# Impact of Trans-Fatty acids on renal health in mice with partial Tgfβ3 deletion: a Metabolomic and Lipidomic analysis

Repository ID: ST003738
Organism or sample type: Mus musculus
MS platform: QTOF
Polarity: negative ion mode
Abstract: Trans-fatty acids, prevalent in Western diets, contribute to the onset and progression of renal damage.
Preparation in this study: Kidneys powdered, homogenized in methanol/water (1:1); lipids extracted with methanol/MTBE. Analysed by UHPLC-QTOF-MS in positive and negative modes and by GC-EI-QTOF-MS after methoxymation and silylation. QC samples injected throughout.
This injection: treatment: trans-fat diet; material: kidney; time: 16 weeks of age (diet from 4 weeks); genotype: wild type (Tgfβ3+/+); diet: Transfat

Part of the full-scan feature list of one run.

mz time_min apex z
294.887 30.96 1.1e3 -
290.939 30.96 9.3e2 -
792.857 30.96 8.3e2 -
532.017 30.98 1.2e3 -
802.808 30.98 8.9e2 -
228.964 30.99 1.0e3 -
473.285 30.99 9.3e2 -
319.890 31.01 1.4e3 -
406.862 31.01 1.3e3 -
296.990 31.01 1.2e3 -
304.983 31.01 1.0e3 -
404.978 31.01 1.0e3 -
233.932 31.01 8.9e2 -
802.958 31.01 8.8e2 -
225.898 31.03 1.3e3 -
204.956 31.03 1.3e3 -
147.011 31.03 1.1e3 -
129.937 31.03 9.9e2 -
236.930 31.04 1.0e3 -
1002.944 31.04 8.3e2 -
94.923 31.06 1.0e3 -
134.961 31.06 1.0e3 -
217.952 31.08 9.8e2 -
488.967 31.09 1.1e3 -
308.909 31.09 1.0e3 -
231.929 31.09 9.0e2 -
219.966 31.09 8.4e2 -
209.927 31.11 1.2e3 -
290.936 31.13 1.1e3 -
297.900 31.13 1.1e3 -
165.979 31.13 9.0e2 -
152.899 31.13 8.7e2 -
328.956 31.14 1.8e3 -
322.893 31.14 9.4e2 -
94.919 31.16 9.1e2 -
256.894 31.18 1.3e3 -
293.987 31.18 1.1e3 -
1056.936 31.18 8.7e2 -
222.950 31.19 1.0e3 -
163.978 31.19 8.8e2 -
89.025 31.19 8.4e2 -
640.966 31.21 8.4e2 -
329.029 31.23 1.1e3 -
291.884 31.23 8.6e2 -
526.976 31.23 8.5e2 -
180.899 31.24 1.9e3 -
180.914 31.24 1.6e3 -
272.960 31.24 1.1e3 -
105.014 31.24 1.0e3 -
1052.942 31.24 8.9e2 -
182.898 31.24 8.8e2 -
828.952 31.26 8.7e2 -
134.960 31.28 9.4e2 -
269.131 31.28 9.3e2 -
143.937 31.28 8.7e2 -
154.991 31.29 1.1e3 -
68.996 31.33 1.5e3 -
278.912 31.33 1.1e3 -
1122.925 31.33 8.5e2 -
129.867 31.34 1.3e3 -
952.947 31.34 9.5e2 -
172.867 31.34 9.1e2 -
1138.921 31.36 1.0e3 -
789.946 31.36 9.7e2 -
128.878 31.38 2.0e3 -
324.883 31.38 1.1e3 -
181.992 31.38 1.1e3 -
1040.940 31.39 1.3e3 -
203.940 31.39 1.1e3 -
255.009 31.39 8.5e2 -
94.921 31.41 1.5e3 -
123.005 31.41 1.1e3 -
227.968 31.43 1.2e3 -
225.897 31.43 1.1e3 -
176.909 31.43 1.0e3 -
136.910 31.44 2.7e3 -
122.933 31.44 1.3e3 -
690.963 31.44 1.0e3 -
178.978 31.44 9.5e2 -
140.995 31.46 1.0e3 -
354.980 31.46 9.6e2 -
942.944 31.46 8.5e2 -
188.947 31.48 1.2e3 -
269.130 31.48 1.0e3 -
104.958 31.48 9.0e2 -
180.914 31.49 1.7e3 -
94.918 31.49 1.2e3 -
356.924 31.51 9.8e2 -
105.014 31.51 8.7e2 -
374.956 31.51 8.6e2 -
213.915 31.51 8.5e2 -
1038.926 31.54 2.7e3 -
422.971 31.54 1.0e3 -
162.839 31.56 1.5e3 -
340.204 31.56 1.0e3 -
154.991 31.56 1.0e3 -
488.830 31.56 9.6e2 -
188.932 31.58 8.3e2 -
272.959 31.58 8.3e2 -
120.938 31.59 2.4e3 -
236.929 31.59 9.1e2 -
160.977 31.61 2.4e3 -
329.029 31.61 1.1e3 -
374.958 31.61 1.0e3 -
374.987 31.61 8.5e2 -
404.977 31.63 9.0e2 -
322.891 31.64 1.1e3 -
138.907 31.64 1.1e3 -
129.880 31.64 1.0e3 -
178.992 31.64 8.7e2 -
802.958 31.64 8.4e2 -
204.956 31.66 1.1e3 -
420.841 31.68 2.1e3 -
424.911 31.68 8.8e2 -
324.888 31.68 8.7e2 -
870.949 31.69 9.2e2 -
294.988 31.71 1.5e3 -
472.969 31.71 1.0e3 -
902.951 31.73 1.1e3 -
147.011 31.73 8.4e2 -
592.836 31.74 1.0e3 -
178.977 31.74 1.0e3 -
147.940 31.74 9.9e2 -
1122.924 31.74 9.2e2 -
165.938 31.74 9.2e2 -
180.900 31.76 2.0e3 -
134.988 31.76 9.1e2 -
200.940 31.76 9.1e2 -
1062.924 31.76 8.7e2 -
131.969 31.78 1.2e3 -
129.936 31.78 1.0e3 -
219.964 31.78 8.6e2 -
238.934 31.79 8.4e2 -
94.922 31.81 8.7e2 -
374.955 31.83 1.1e3 -
499.969 31.83 1.0e3 -
104.955 31.84 1.2e3 -
473.286 31.84 8.7e2 -
370.002 31.84 8.6e2 -
297.901 31.86 9.2e2 -
140.995 31.88 9.1e2 -
222.950 31.88 8.9e2 -
236.929 31.91 9.5e2 -
802.958 31.91 9.3e2 -
174.996 31.93 8.9e2 -
920.946 31.93 8.8e2 -
160.985 31.94 2.4e3 -
143.937 31.94 1.2e3 -
228.964 31.94 9.0e2 -
1046.943 31.94 8.3e2 -
188.933 31.96 9.4e2 -
333.937 31.99 8.4e2 -
254.928 32.01 1.2e3 -
227.967 32.01 1.1e3 -
225.897 32.04 8.4e2 -
180.904 32.09 9.7e2 -
425.910 32.09 8.4e2 -
157.010 32.11 1.0e3 -
848.809 32.11 8.6e2 -
160.989 32.13 2.3e3 -
322.908 32.13 8.5e2 -
498.916 32.13 8.3e2 -
160.977 32.14 2.2e3 -
250.145 32.14 1.2e3 -
254.924 32.16 1.1e3 -
507.875 32.16 8.9e2 -
792.858 32.21 2.7e3 -
854.827 32.21 1.1e3 -
711.837 32.21 9.1e2 -
643.850 32.24 1.0e3 -
725.876 32.24 9.1e2 -
779.822 32.24 8.7e2 -
400.883 32.24 8.6e2 -
514.893 32.26 2.5e3 -
650.866 32.26 2.2e3 -
371.900 32.26 1.2e3 -
738.823 32.26 1.0e3 -
530.866 32.29 1.6e3 -
928.832 32.29 1.3e3 -
89.025 32.29 1.1e3 -
996.817 32.29 8.4e2 -
860.845 32.31 1.6e3 -
806.970 32.31 1.2e3 -
602.849 32.31 1.1e3 -
165.041 32.31 1.0e3 -
589.901 32.31 1.0e3 -
804.814 32.31 1.0e3 -
194.924 32.33 3.1e3 -
330.898 32.33 1.8e3 -
196.921 32.33 1.8e3 -
439.888 32.33 1.2e3 -
1026.942 32.33 9.6e2 -
219.952 32.33 8.7e2 -
362.942 32.38 2.4e3 -
430.929 32.38 1.1e3 -
718.854 32.39 1.9e3 -
670.837 32.39 1.4e3 -
802.813 32.39 1.3e3 -
860.964 32.39 9.2e2 -
938.787 32.39 8.6e2 -
158.893 32.41 2.2e3 -
200.940 32.41 1.3e3 -
466.874 32.41 1.2e3 -
262.912 32.41 1.1e3 -
113.989 32.41 9.3e2 -
702.875 32.41 8.7e2 -
968.004 32.43 3.2e3 -
446.905 32.43 2.8e3 -
464.878 32.43 1.6e3 -
870.800 32.43 9.3e2 -
734.826 32.44 1.8e3 -
534.862 32.44 1.1e3 -
566.902 32.44 9.4e2 -
1006.943 32.44 8.7e2 -
294.953 32.46 2.6e3 -
206.942 32.46 1.6e3 -
736.827 32.46 9.8e2 -
141.890 32.46 8.3e2 -
582.880 32.48 2.5e3 -
786.840 32.48 1.7e3 -
260.917 32.48 1.3e3 -
634.889 32.48 1.0e3 -
398.886 32.49 1.9e3 -
600.853 32.49 1.1e3 -
396.891 32.51 3.2e3 -
328.903 32.51 2.4e3 -
164.895 32.51 2.3e3 -
668.839 32.51 1.3e3 -
532.865 32.51 1.0e3 -
796.795 32.51 8.6e2 -
192.929 32.53 2.9e3 -
104.929 32.53 2.9e3 -
340.856 32.54 8.8e2 -
1163.712 32.56 8.7e2 1
148.952 32.58 1.1e3 -
189.932 32.59 3.1e3 -
188.933 32.59 1.4e3 -
148.917 32.59 1.2e3 -
610.975 32.61 1.9e3 -
139.892 32.61 1.3e3 -
174.998 32.61 1.2e3 -
325.906 32.61 1.1e3 -
191.931 32.61 9.6e2 -
462.878 32.63 2.3e3 -
188.947 32.63 1.7e3 -
780.823 32.63 9.7e2 -
540.972 32.63 9.5e2 -
393.894 32.64 1.3e3 -
174.908 32.64 1.1e3 -
410.988 32.64 1.0e3 -
266.987 32.64 9.7e2 -
147.940 32.64 9.3e2 -
57.962 32.64 8.9e2 -
1074.930 32.64 8.4e2 -
137.024 32.66 2.2e3 -
198.941 32.66 2.1e3 -
510.981 32.66 2.0e3 -
560.978 32.66 2.0e3 -
354.980 32.66 1.9e3 -
254.986 32.66 1.8e3 -
203.941 32.66 1.7e3 -
424.984 32.66 1.4e3 -
358.988 32.66 1.0e3 -
588.972 32.66 9.4e2 -
227.072 32.68 3.0e3 -
135.045 32.68 2.8e3 -
692.958 32.68 2.7e3 -
161.894 32.68 2.4e3 -
255.067 32.68 2.0e3 -
145.895 32.68 1.7e3 -
390.004 32.68 1.7e3 -
1194.922 32.68 1.7e3 -
460.984 32.68 1.6e3 -
225.056 32.68 1.6e3 -
423.126 32.68 1.5e3 -
144.943 32.68 1.5e3 -
241.051 32.68 1.4e3 -
147.045 32.68 1.3e3 -
360.990 32.68 1.2e3 -
173.909 32.68 1.2e3 -
224.997 32.68 1.2e3 -
324.990 32.68 1.1e3 -
412.980 32.68 1.1e3 -
638.970 32.68 1.1e3 -
146.898 32.69 2.7e3 -
202.940 32.69 2.7e3 -
143.897 32.69 2.4e3 -
148.900 32.69 1.8e3 -
792.951 32.69 1.8e3 -
462.979 32.69 1.4e3 -
271.061 32.69 1.4e3 -
177.056 32.69 1.3e3 -
104.996 32.69 1.2e3 -
404.978 32.69 1.2e3 -
90.905 32.69 1.1e3 -
374.986 32.69 1.1e3 -
363.123 32.69 1.1e3 -
526.975 32.69 1.1e3 -
349.106 32.69 1.1e3 -
269.082 32.69 1.0e3 -
216.055 32.69 1.0e3 -
454.975 32.69 9.7e2 -
136.016 32.69 8.9e2 -
458.865 32.69 8.8e2 -
274.993 32.69 8.7e2 -
70.999 32.71 2.8e3 -
319.889 32.71 2.7e3 -
115.990 32.71 2.5e3 -
576.862 32.71 2.5e3 -
116.987 32.71 2.1e3 -
272.959 32.71 2.0e3 -
388.873 32.71 2.0e3 -
322.888 32.71 1.9e3 -
149.024 32.71 1.8e3 -
456.861 32.71 1.7e3 -
324.884 32.71 1.6e3 -
212.048 32.71 1.6e3 -
220.984 32.71 1.4e3 -
379.978 32.71 1.3e3 -
307.856 32.71 1.2e3 -
524.848 32.71 1.2e3 -
660.822 32.71 1.1e3 -
228.964 32.71 1.1e3 -
560.886 32.71 1.1e3 -
375.125 32.71 1.1e3 -
403.983 32.71 1.1e3 -
492.898 32.71 1.0e3 -
211.040 32.71 9.9e2 -
241.087 32.71 9.7e2 -
508.875 32.73 3.0e3 -
191.947 32.73 3.0e3 -
136.984 32.73 3.0e3 -
126.881 32.73 2.1e3 -
160.989 32.73 2.1e3 -
166.994 32.73 2.1e3 -
127.870 32.73 2.0e3 -
178.951 32.73 2.0e3 -
86.977 32.73 1.9e3 -
120.938 32.73 1.9e3 -
308.907 32.73 1.9e3 -
148.955 32.73 1.7e3 -
278.913 32.73 1.7e3 -
712.836 32.73 1.6e3 -
644.849 32.73 1.6e3 -
306.913 32.73 1.5e3 -
136.863 32.73 1.5e3 -
294.887 32.73 1.3e3 -
256.894 32.73 1.1e3 -
592.835 32.73 1.1e3 -
123.005 32.73 1.0e3 -
393.979 32.73 1.0e3 -
135.912 32.73 9.9e2 -
788.946 32.74 3.1e3 -
838.943 32.74 3.0e3 -
938.934 32.74 3.0e3 -
738.951 32.74 2.6e3 -
1038.928 32.74 2.2e3 -
162.983 32.74 2.0e3 -
126.936 32.74 1.9e3 -
688.957 32.74 1.9e3 -
605.160 32.74 1.9e3 1
206.973 32.74 1.7e3 -
543.146 32.74 1.7e3 -
1088.924 32.74 1.6e3 -
940.947 32.74 1.5e3 -
638.963 32.74 1.4e3 -
166.924 32.74 1.3e3 -
331.099 32.74 1.3e3 -
128.878 32.74 1.2e3 -
270.981 32.74 1.1e3 -
116.929 32.74 1.0e3 -
640.966 32.74 1.0e3 -
596.975 32.74 8.6e2 -
393.114 32.76 2.6e3 -
988.931 32.76 2.6e3 -
165.979 32.76 2.2e3 -
466.035 32.76 1.8e3 -
696.967 32.76 1.2e3 -
318.979 32.76 9.9e2 -
488.973 32.76 9.3e2 -
297.152 32.76 9.2e2 -
590.970 32.76 8.7e2 -
504.977 32.76 8.4e2 -
154.992 32.78 1.9e3 -
456.006 32.78 1.8e3 -
383.982 32.78 1.6e3 -
294.984 32.78 1.4e3 -
1040.941 32.78 1.3e3 -
338.874 32.78 1.3e3 -
393.172 32.78 1.2e3 -
1090.935 32.78 1.1e3 -
646.970 32.78 1.1e3 -
209.926 32.78 1.0e3 -
588.963 32.79 1.2e3 -
172.989 32.79 1.0e3 -
309.964 32.79 9.6e2 -
224.029 32.79 9.6e2 -
129.976 32.81 1.9e3 -
178.993 32.81 1.2e3 -
538.970 32.81 1.1e3 -
